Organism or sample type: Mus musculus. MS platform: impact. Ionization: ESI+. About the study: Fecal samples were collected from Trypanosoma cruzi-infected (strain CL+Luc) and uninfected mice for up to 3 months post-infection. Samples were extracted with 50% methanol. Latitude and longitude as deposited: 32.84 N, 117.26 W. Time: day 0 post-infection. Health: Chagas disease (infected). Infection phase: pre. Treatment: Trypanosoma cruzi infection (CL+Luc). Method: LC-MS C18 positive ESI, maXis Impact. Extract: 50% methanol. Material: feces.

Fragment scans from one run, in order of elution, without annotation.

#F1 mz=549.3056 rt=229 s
146.086 : 100, 259.169 : 66, 263.143 : 51, 287.164 : 33, 116.075 : 32, 239.178 : 31,
120.085 : 28, 100.081 : 15, 267.174 : 12, 260.172 : 9, 264.146 : 8, 86.102 : 7,
147.089 : 7, 434.232 : 6, 241.158 : 6, 288.167 : 6, 213.164 : 5, 240.182 : 5,
144.106 : 5, 414.242 : 4, 257.191 : 4, 126.096 : 3, 159.097 : 3, 156.069 : 3,
269.153 : 3, 215.143 : 3, 233.168 : 2, 121.089 : 2, 285.184 : 2, 110.076 : 2

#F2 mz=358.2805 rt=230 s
86.102 : 100, 199.184 : 41, 245.190 : 17, 110.077 : 6, 130.091 : 6, 147.120 : 5,
120.084 : 5, 133.108 : 5, 227.178 : 5, 130.070 : 4, 200.186 : 4, 87.104 : 4,
145.105 : 4, 105.077 : 3, 137.065 : 3, 84.087 : 3, 187.154 : 3, 93.074 : 3,
131.092 : 3, 116.075 : 3, 132.108 : 3, 202.117 : 3, 123.048 : 2, 197.104 : 2,
163.124 : 2, 313.111 : 2, 136.082 : 2, 201.129 : 2, 159.090 : 2, 70.070 : 2,
121.106 : 2

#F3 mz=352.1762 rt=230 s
159.096 : 100, 132.086 : 37, 144.085 : 30, 110.075 : 29, 120.086 : 24, 86.103 : 21,
130.069 : 19, 170.065 : 15, 195.091 : 14, 146.066 : 13, 160.099 : 10, 142.068 : 7,
175.127 : 7, 166.063 : 7, 342.157 : 6, 335.141 : 6, 251.154 : 6, 84.087 : 6,
196.100 : 6, 350.238 : 6, 147.121 : 5, 129.107 : 5, 223.158 : 5, 324.147 : 5,
133.089 : 4, 145.089 : 4, 136.079 : 4, 134.102 : 4, 70.071 : 4, 131.074 : 4,
188.073 : 4, 341.130 : 4, 262.141 : 4, 334.211 : 3, 91.060 : 3, 123.122 : 3

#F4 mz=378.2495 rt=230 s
120.086 : 100, 229.158 : 46, 86.102 : 44, 263.143 : 28, 185.170 : 27, 70.072 : 21,
149.064 : 18, 153.060 : 17, 132.087 : 15, 166.090 : 15, 217.139 : 14, 121.090 : 14,
72.087 : 14, 110.076 : 14, 159.097 : 13, 172.119 : 13, 84.086 : 13, 175.125 : 13,
147.122 : 11, 130.070 : 11, 279.176 : 11, 193.126 : 10, 187.088 : 10, 160.097 : 9,
123.050 : 9, 135.122 : 8, 137.064 : 8, 180.105 : 7, 187.150 : 7, 213.163 : 7,
131.094 : 7, 230.164 : 7, 116.076 : 7, 200.144 : 6, 91.060 : 6, 264.150 : 5

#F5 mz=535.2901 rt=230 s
245.153 : 100, 263.143 : 66, 132.070 : 55, 116.075 : 48, 120.085 : 47, 273.148 : 39,
225.163 : 36, 253.158 : 21, 130.090 : 20, 86.102 : 19, 243.173 : 18, 246.156 : 15,
264.146 : 13, 112.081 : 9, 159.093 : 7, 274.150 : 7, 271.168 : 6, 187.148 : 6,
136.080 : 5, 227.143 : 5, 86.066 : 5, 420.218 : 4, 226.165 : 4, 117.078 : 4,
233.168 : 4, 173.133 : 4, 156.082 : 4, 254.159 : 4, 201.129 : 4, 133.073 : 4,
215.142 : 4, 246.130 : 3, 70.071 : 3, 243.137 : 3, 255.139 : 3, 400.224 : 3

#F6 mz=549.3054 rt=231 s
146.086 : 100, 259.169 : 70, 263.143 : 41, 287.164 : 32, 116.075 : 27, 120.085 : 23,
239.179 : 19, 100.081 : 13, 260.172 : 11, 147.089 : 8, 86.102 : 8, 267.174 : 7,
264.146 : 7, 288.166 : 6, 159.096 : 5, 434.232 : 5, 241.158 : 4, 213.163 : 3,
126.096 : 3, 144.107 : 3, 240.182 : 2, 156.071 : 2, 121.089 : 2

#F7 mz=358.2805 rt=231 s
86.102 : 100, 199.185 : 42, 110.076 : 14, 120.086 : 10, 245.189 : 9, 87.106 : 8,
137.065 : 8, 84.086 : 7, 132.107 : 6, 130.090 : 5, 130.069 : 5, 132.085 : 4,
202.112 : 4, 133.107 : 4, 147.119 : 4, 200.191 : 3, 156.083 : 3, 148.119 : 3,
159.071 : 3, 126.056 : 3, 175.120 : 3, 136.081 : 3, 151.042 : 3, 309.159 : 3,
116.075 : 3, 146.063 : 3, 81.073 : 3, 123.121 : 3, 121.090 : 3, 145.103 : 3,
157.107 : 3, 322.154 : 3, 255.108 : 3, 239.154 : 2, 184.100 : 2, 72.088 : 2

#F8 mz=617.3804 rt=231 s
244.133 : 100, 187.148 : 23, 233.169 : 23, 261.163 : 21, 147.081 : 19, 120.086 : 17,
245.136 : 12, 86.102 : 9, 215.143 : 8, 357.218 : 5, 227.106 : 4, 219.154 : 4,
234.173 : 4, 175.123 : 3, 173.134 : 3, 201.128 : 3, 262.121 : 3, 229.157 : 3,
262.166 : 3, 375.240 : 2, 130.054 : 2, 358.215 : 2, 247.147 : 2, 70.071 : 2,
159.098 : 2

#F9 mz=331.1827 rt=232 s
259.155 : 100, 269.194 : 21, 287.205 : 15, 251.184 : 12, 241.198 : 10, 260.158 : 9,
137.100 : 6, 211.151 : 5, 259.207 : 5, 157.106 : 4, 147.119 : 4, 119.091 : 4,
145.107 : 4, 105.075 : 4, 109.106 : 3, 223.152 : 3, 159.119 : 3, 213.168 : 3,
171.121 : 3, 239.187 : 3, 183.120 : 3, 110.076 : 3, 131.090 : 3, 169.105 : 3,
146.064 : 3, 143.089 : 3, 155.088 : 3, 261.162 : 3, 107.089 : 2, 191.110 : 2,
86.104 : 2, 144.086 : 2, 195.119 : 2, 241.165 : 2, 270.199 : 2, 257.192 : 2

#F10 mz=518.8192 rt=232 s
120.085 : 100, 211.148 : 87, 86.102 : 70, 116.075 : 63, 239.144 : 58, 263.142 : 53,
147.117 : 41, 159.097 : 38, 140.075 : 38, 183.154 : 34, 118.091 : 34, 231.173 : 28,
260.201 : 27, 130.090 : 26, 229.159 : 26, 110.077 : 26, 243.092 : 24, 233.167 : 23,
129.107 : 20, 185.098 : 20, 201.129 : 20, 212.106 : 19, 136.080 : 19, 240.145 : 19,
184.112 : 18, 270.148 : 18, 261.163 : 17, 446.299 : 16, 230.122 : 16, 84.050 : 16,
141.108 : 15, 167.122 : 15, 197.132 : 15, 166.089 : 14, 171.118 : 14, 195.082 : 14

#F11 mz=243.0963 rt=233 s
172.091 : 100, 198.070 : 77, 216.081 : 63, 170.076 : 26, 145.081 : 20, 200.086 : 11,
130.070 : 9, 173.094 : 8, 199.074 : 6, 157.069 : 6, 217.084 : 5, 103.059 : 4,
118.070 : 4, 190.102 : 4, 171.081 : 3, 116.054 : 2, 225.083 : 2, 197.086 : 2

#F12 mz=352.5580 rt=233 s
110.076 : 100, 86.102 : 73, 195.092 : 58, 120.085 : 46, 84.087 : 33, 159.096 : 29,
167.097 : 23, 269.193 : 23, 129.107 : 22, 287.205 : 20, 324.148 : 20, 342.160 : 18,
262.142 : 16, 251.157 : 15, 147.117 : 15, 251.182 : 15, 166.065 : 14, 122.076 : 13,
130.091 : 13, 177.106 : 11, 315.199 : 9, 211.151 : 9, 308.182 : 9, 270.196 : 9,
223.159 : 9, 132.083 : 8, 305.210 : 8, 209.137 : 7, 95.066 : 7, 134.100 : 7,
288.207 : 7, 241.196 : 7, 197.136 : 6, 314.167 : 6, 144.086 : 6, 350.233 : 6

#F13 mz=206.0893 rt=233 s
146.064 : 100, 128.054 : 32, 132.049 : 13, 147.067 : 6, 118.070 : 4, 129.054 : 3

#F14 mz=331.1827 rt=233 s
259.155 : 100, 269.194 : 18, 241.200 : 14, 287.205 : 14, 251.182 : 13, 137.100 : 10,
211.152 : 9, 259.208 : 8, 109.105 : 7, 260.159 : 7, 119.091 : 7, 257.192 : 5,
133.105 : 5, 273.169 : 5, 105.075 : 5, 143.091 : 5, 145.106 : 5, 155.090 : 4,
191.112 : 4, 110.077 : 4, 171.123 : 4, 159.120 : 4, 213.167 : 4, 173.135 : 4,
199.154 : 4, 225.095 : 4, 121.105 : 4, 183.118 : 4, 157.104 : 4, 185.137 : 4,
223.152 : 4, 239.181 : 4, 86.103 : 3, 121.070 : 3, 147.122 : 3, 231.141 : 3

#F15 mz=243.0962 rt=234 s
172.091 : 100, 198.070 : 96, 216.080 : 74, 170.075 : 32, 145.080 : 22, 200.084 : 11,
130.070 : 11, 199.071 : 10, 173.094 : 9, 118.069 : 9, 103.059 : 8, 217.084 : 6,
157.071 : 6, 197.084 : 6, 171.076 : 5, 190.101 : 4, 110.077 : 3, 143.064 : 3,
199.101 : 3, 175.087 : 2

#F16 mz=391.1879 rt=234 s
159.096 : 100, 132.085 : 31, 86.102 : 30, 245.096 : 27, 130.070 : 27, 170.065 : 19,
199.184 : 16, 144.085 : 14, 188.075 : 11, 160.097 : 9, 217.101 : 7, 120.086 : 6,
180.105 : 5, 146.064 : 4, 142.068 : 4, 131.075 : 4, 95.091 : 3, 215.085 : 3,
205.105 : 3, 110.077 : 3, 166.089 : 2, 87.105 : 2, 169.080 : 2, 145.087 : 2,
243.075 : 2, 133.089 : 2, 171.095 : 2, 246.098 : 2, 283.101 : 2, 171.069 : 2

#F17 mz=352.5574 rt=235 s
110.076 : 100, 86.102 : 75, 120.085 : 62, 195.093 : 61, 84.087 : 36, 175.126 : 34,
167.096 : 26, 262.141 : 25, 134.102 : 25, 147.118 : 22, 334.212 : 18, 177.104 : 18,
166.064 : 17, 324.149 : 17, 251.153 : 16, 130.091 : 16, 196.100 : 16, 342.161 : 15,
129.109 : 15, 159.095 : 15, 130.070 : 15, 122.073 : 12, 308.180 : 12, 234.129 : 10,
223.156 : 10, 124.081 : 9, 144.084 : 9, 103.058 : 9, 189.106 : 9, 343.161 : 9,
176.131 : 8, 269.187 : 8, 120.059 : 8, 132.085 : 8, 162.059 : 8, 296.153 : 8

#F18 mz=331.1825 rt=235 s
259.155 : 100, 155.090 : 16, 225.095 : 14, 269.188 : 13, 107.055 : 13, 287.205 : 11,
86.102 : 11, 95.090 : 11, 107.090 : 10, 81.074 : 10, 251.180 : 10, 273.169 : 9,
159.118 : 9, 145.109 : 8, 181.104 : 8, 199.113 : 8, 137.102 : 8, 211.149 : 8,
241.198 : 8, 185.139 : 8, 93.074 : 8, 160.126 : 8, 105.075 : 7, 133.106 : 7,
130.072 : 7, 173.136 : 7, 130.089 : 7, 135.120 : 7, 131.091 : 7, 116.075 : 6,
161.104 : 6, 239.178 : 6, 315.199 : 6, 138.058 : 6, 120.085 : 6, 169.105 : 6

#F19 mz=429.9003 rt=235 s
120.086 : 100, 110.076 : 56, 86.102 : 49, 427.232 : 26, 157.137 : 25, 195.092 : 21,
261.158 : 19, 294.162 : 19, 70.072 : 18, 129.107 : 18, 147.120 : 17, 84.086 : 16,
229.158 : 14, 199.185 : 14, 204.138 : 14, 130.091 : 13, 143.123 : 12, 185.134 : 12,
167.097 : 11, 159.097 : 10, 72.087 : 10, 116.076 : 10, 263.143 : 10, 227.178 : 10,
136.080 : 10, 428.242 : 9, 163.043 : 9, 132.107 : 9, 212.107 : 9, 107.055 : 8,
130.069 : 8, 251.152 : 8, 217.142 : 8, 267.169 : 8, 375.202 : 8, 178.063 : 8

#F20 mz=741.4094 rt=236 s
371.173 : 100, 557.273 : 66, 284.142 : 65, 256.146 : 45, 187.112 : 44, 274.142 : 43,
555.294 : 38, 372.177 : 27, 558.275 : 25, 282.184 : 17, 353.162 : 16, 556.296 : 15,
442.209 : 14, 242.117 : 11, 285.144 : 11, 254.117 : 9, 185.096 : 9, 527.299 : 9,
537.285 : 8, 125.075 : 8, 185.132 : 7, 301.167 : 7, 133.090 : 7, 159.095 : 7,
157.137 : 7, 257.151 : 7, 468.262 : 7, 539.262 : 6, 70.072 : 6, 440.268 : 6,
275.146 : 6, 424.198 : 5, 443.215 : 5, 559.278 : 5, 343.179 : 5, 86.102 : 4

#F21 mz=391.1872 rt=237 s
159.096 : 100, 86.101 : 56, 120.086 : 44, 130.070 : 44, 132.086 : 26, 170.065 : 23,
245.096 : 22, 188.076 : 19, 110.075 : 18, 144.086 : 17, 105.074 : 14, 119.091 : 14,
146.065 : 14, 147.121 : 13, 241.162 : 11, 180.106 : 11, 81.077 : 10, 355.166 : 10,
215.077 : 10, 123.087 : 9, 133.103 : 9, 123.120 : 9, 156.082 : 9, 136.079 : 8,
131.090 : 8, 70.073 : 8, 217.100 : 8, 147.082 : 8, 269.160 : 8, 95.089 : 7,
213.133 : 7, 131.072 : 7, 175.085 : 7, 340.231 : 7, 134.105 : 7, 161.137 : 7

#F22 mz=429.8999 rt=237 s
86.102 : 100, 120.085 : 74, 157.137 : 57, 110.078 : 39, 427.226 : 32, 309.090 : 31,
185.131 : 24, 245.190 : 23, 199.182 : 19, 229.158 : 19, 195.091 : 18, 261.160 : 17,
143.122 : 16, 116.074 : 15, 147.121 : 14, 294.161 : 13, 129.108 : 12, 136.082 : 12,
235.108 : 12, 131.073 : 11, 70.072 : 11, 156.078 : 11, 427.309 : 11, 201.125 : 11,
204.137 : 11, 84.087 : 10, 159.095 : 10, 126.028 : 10, 186.136 : 10, 133.106 : 10,
207.117 : 9, 147.050 : 9, 299.112 : 9, 130.071 : 9, 158.068 : 9, 175.119 : 9

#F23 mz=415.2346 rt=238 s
220.137 : 100, 250.147 : 76, 137.064 : 68, 237.163 : 60, 267.173 : 51, 159.096 : 31,
107.054 : 30, 221.140 : 16, 251.151 : 14, 72.087 : 13, 127.091 : 11, 179.075 : 11,
86.102 : 10, 149.063 : 9, 301.156 : 8, 268.177 : 8, 138.068 : 8, 238.166 : 8,
413.251 : 6, 143.123 : 6, 258.164 : 5, 116.075 : 5, 132.085 : 5, 120.085 : 4,
170.065 : 4, 229.156 : 4, 187.091 : 4, 144.084 : 3, 130.070 : 3, 213.142 : 3,
160.097 : 2, 178.090 : 2, 395.289 : 2, 171.116 : 2, 110.076 : 2, 294.162 : 2

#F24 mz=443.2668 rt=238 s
206.121 : 100, 295.204 : 38, 130.127 : 25, 278.178 : 24, 107.054 : 15, 207.124 : 14,
277.195 : 10, 296.207 : 7, 279.181 : 4, 149.064 : 4, 136.079 : 3, 120.085 : 3,
131.131 : 2

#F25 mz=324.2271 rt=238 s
133.106 : 100, 105.075 : 53, 131.090 : 53, 147.122 : 47, 149.100 : 41, 86.102 : 32,
151.115 : 25, 175.116 : 24, 151.079 : 22, 91.060 : 22, 119.090 : 20, 129.074 : 20,
132.105 : 19, 109.069 : 18, 193.127 : 17, 93.075 : 13, 107.090 : 11, 107.054 : 11,
157.104 : 9, 134.109 : 8, 121.104 : 8, 81.076 : 8, 133.068 : 7, 79.060 : 7,
147.084 : 6, 135.085 : 6, 83.055 : 6, 120.089 : 6, 142.084 : 5, 278.215 : 5,
95.053 : 4, 148.123 : 4, 111.085 : 4, 162.058 : 4, 121.067 : 3, 165.129 : 3

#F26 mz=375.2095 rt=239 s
303.181 : 100, 304.184 : 13, 110.076 : 6, 120.086 : 6, 86.101 : 3, 268.102 : 3,
245.139 : 3, 296.155 : 3, 159.095 : 3, 305.183 : 2, 169.079 : 2, 170.062 : 2

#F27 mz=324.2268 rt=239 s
133.106 : 100, 105.075 : 52, 131.090 : 46, 147.121 : 39, 149.101 : 37, 91.060 : 34,
86.102 : 33, 175.116 : 28, 119.090 : 26, 151.080 : 25, 151.117 : 21, 132.106 : 20,
193.127 : 16, 109.069 : 15, 93.077 : 13, 107.054 : 11, 157.105 : 11, 134.108 : 10,
129.074 : 10, 107.091 : 10, 147.085 : 7, 121.105 : 7, 133.069 : 7, 81.076 : 6,
123.086 : 6, 120.088 : 6, 142.080 : 6, 79.059 : 6, 117.073 : 6, 95.054 : 5,
130.058 : 5, 83.055 : 5, 111.086 : 5, 95.090 : 5, 176.117 : 4, 260.205 : 4

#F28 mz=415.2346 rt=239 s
220.137 : 100, 137.064 : 82, 250.147 : 80, 237.163 : 55, 267.173 : 45, 107.054 : 43,
159.095 : 22, 143.122 : 22, 86.102 : 21, 413.253 : 18, 221.139 : 15, 251.150 : 14,
72.086 : 13, 179.073 : 12, 149.064 : 10, 170.065 : 9, 268.178 : 9, 138.069 : 8,
171.119 : 8, 120.085 : 7, 127.092 : 7, 377.280 : 6, 116.075 : 6, 395.290 : 6,
130.069 : 5, 301.157 : 5, 132.085 : 5, 229.157 : 5, 360.259 : 5, 271.171 : 4,
238.167 : 4, 167.074 : 4, 70.071 : 4, 108.055 : 4, 110.077 : 4, 245.189 : 3

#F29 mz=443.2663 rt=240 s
206.121 : 100, 295.204 : 31, 130.127 : 20, 107.054 : 19, 278.179 : 17, 207.124 : 11,
277.194 : 9, 296.208 : 7, 149.063 : 6, 86.102 : 5, 137.064 : 5, 250.150 : 3,
159.096 : 3, 279.179 : 3, 110.075 : 3, 120.086 : 3, 131.130 : 2, 156.082 : 2,
173.134 : 2, 136.079 : 2, 84.087 : 2

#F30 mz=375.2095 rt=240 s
303.181 : 100, 304.185 : 16, 110.077 : 12, 159.096 : 6, 170.065 : 6, 120.085 : 5,
210.129 : 5, 296.153 : 3, 121.105 : 3, 86.103 : 3, 273.160 : 3, 84.085 : 3,
317.193 : 3, 70.071 : 3, 132.086 : 3, 324.149 : 2, 339.301 : 2, 175.115 : 2,
273.190 : 2, 119.090 : 2, 213.129 : 2

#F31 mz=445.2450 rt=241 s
250.147 : 100, 267.174 : 74, 137.064 : 72, 251.150 : 17, 179.074 : 13, 268.177 : 12,
206.121 : 7, 138.067 : 7, 72.087 : 6, 249.164 : 2, 295.204 : 2

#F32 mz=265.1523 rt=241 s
167.111 : 100, 123.085 : 31, 141.096 : 13, 117.074 : 13, 201.131 : 12, 151.079 : 12,
159.121 : 10, 97.033 : 10, 119.089 : 10, 147.085 : 10, 165.096 : 10, 219.143 : 10,
145.069 : 8, 175.117 : 8, 247.138 : 8, 111.047 : 7, 105.075 : 7, 168.113 : 7,
133.068 : 7, 131.089 : 6, 149.064 : 6, 174.043 : 6, 159.084 : 5, 149.098 : 5,
125.102 : 5, 83.054 : 5, 107.091 : 5, 229.122 : 5, 145.104 : 4, 91.060 : 4,
93.074 : 4, 125.065 : 4, 137.064 : 4, 107.053 : 4, 173.139 : 4, 163.081 : 4

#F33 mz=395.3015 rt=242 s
377.282 : 100, 120.086 : 66, 359.272 : 59, 342.246 : 49, 86.103 : 38, 360.261 : 33,
147.084 : 33, 243.177 : 33, 201.095 : 30, 271.172 : 29, 175.079 : 29, 215.112 : 25,
121.106 : 23, 378.284 : 22, 253.160 : 19, 187.114 : 18, 149.063 : 18, 169.107 : 17,
225.167 : 16, 93.075 : 16, 265.089 : 15, 107.090 : 15, 165.092 : 15, 343.248 : 14,
161.102 : 14, 151.080 : 14, 163.080 : 14, 159.093 : 14, 206.121 : 13, 233.168 : 13,
229.126 : 13, 173.101 : 13, 121.089 : 13, 183.122 : 12, 189.096 : 12, 159.122 : 12

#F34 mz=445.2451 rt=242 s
250.147 : 100, 137.064 : 78, 267.174 : 66, 251.151 : 16, 179.074 : 14, 268.177 : 11,
72.087 : 7, 138.067 : 7

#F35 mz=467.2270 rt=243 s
156.081 : 100, 110.075 : 64, 452.195 : 13, 120.085 : 9, 244.096 : 9, 159.097 : 7,
86.102 : 7, 157.086 : 6, 450.301 : 5, 258.113 : 5, 453.195 : 4, 404.294 : 4,
84.086 : 4, 111.080 : 4, 116.076 : 4, 147.119 : 4, 278.188 : 4, 95.064 : 3,
197.130 : 3, 180.102 : 3, 253.103 : 3, 137.064 : 3, 215.154 : 3, 217.076 : 3,
231.090 : 3, 133.106 : 3, 230.082 : 3, 465.215 : 3, 331.160 : 3, 330.158 : 3

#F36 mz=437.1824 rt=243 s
378.100 : 100, 420.146 : 42, 379.102 : 25, 421.149 : 13, 349.073 : 10, 366.099 : 9,
348.088 : 5, 72.086 : 3, 318.056 : 3, 316.062 : 3, 350.077 : 2, 367.102 : 2,
380.104 : 2, 346.074 : 2, 306.055 : 2, 422.151 : 2

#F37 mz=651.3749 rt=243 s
359.199 : 100, 387.194 : 78, 341.188 : 61, 264.126 : 53, 369.183 : 50, 311.178 : 43,
339.172 : 40, 282.137 : 38, 377.209 : 38, 500.277 : 38, 482.267 : 38, 452.256 : 34,
229.158 : 30, 405.204 : 29, 597.329 : 25, 360.202 : 23, 261.163 : 21, 388.198 : 18,
567.318 : 17, 395.220 : 15, 116.075 : 15, 342.191 : 15, 212.131 : 15, 518.288 : 14,
370.186 : 12, 483.269 : 12, 501.280 : 12, 233.168 : 12, 351.173 : 11, 453.259 : 10,
340.176 : 10, 598.331 : 9, 423.214 : 9, 312.180 : 9, 265.129 : 9, 378.212 : 9

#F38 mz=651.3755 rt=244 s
359.199 : 100, 387.194 : 69, 341.189 : 65, 264.126 : 61, 311.179 : 49, 369.184 : 48,
282.137 : 40, 377.209 : 39, 339.173 : 38, 482.267 : 36, 500.278 : 31, 452.257 : 30,
405.204 : 27, 229.158 : 26, 360.202 : 24, 597.330 : 20, 261.163 : 18, 212.132 : 18,
388.198 : 17, 567.319 : 15, 342.191 : 15, 116.075 : 15, 395.220 : 14, 233.168 : 13,
370.186 : 12, 230.141 : 11, 518.289 : 11, 453.260 : 11, 483.270 : 11, 351.173 : 10,
312.182 : 10, 265.129 : 10, 501.280 : 10, 340.176 : 9, 378.212 : 9, 598.333 : 8

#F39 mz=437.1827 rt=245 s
378.098 : 100, 420.146 : 47, 206.123 : 32, 379.101 : 25, 181.053 : 19, 421.151 : 15,
120.086 : 13, 349.074 : 12, 366.099 : 12, 167.075 : 11, 275.183 : 10, 133.092 : 10,
110.075 : 10, 435.234 : 8, 380.103 : 7, 126.024 : 7, 157.136 : 6, 84.086 : 6,
276.155 : 6, 128.112 : 6, 215.145 : 6, 435.196 : 5, 70.072 : 5, 318.054 : 5,
107.053 : 5, 72.086 : 5, 159.096 : 5, 348.088 : 5, 183.120 : 5, 274.152 : 5,
346.068 : 5, 86.102 : 4, 165.131 : 4, 89.065 : 4, 257.130 : 4, 187.087 : 4

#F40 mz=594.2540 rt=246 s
478.264 : 100, 335.240 : 76, 460.254 : 60, 479.267 : 31, 336.244 : 22, 353.250 : 21,
208.067 : 21, 461.257 : 19, 126.027 : 19, 227.147 : 14, 317.230 : 10, 253.161 : 10,
480.265 : 9, 378.177 : 6, 352.160 : 6, 462.256 : 5, 209.136 : 5, 354.254 : 5,
496.276 : 4, 229.162 : 4, 235.152 : 4, 199.151 : 3, 318.233 : 3, 408.222 : 3,
293.193 : 3, 225.167 : 3, 333.226 : 3, 211.151 : 3, 337.247 : 3, 283.209 : 2,
197.136 : 2, 254.168 : 2, 514.286 : 2, 228.151 : 2, 295.208 : 2, 241.161 : 2
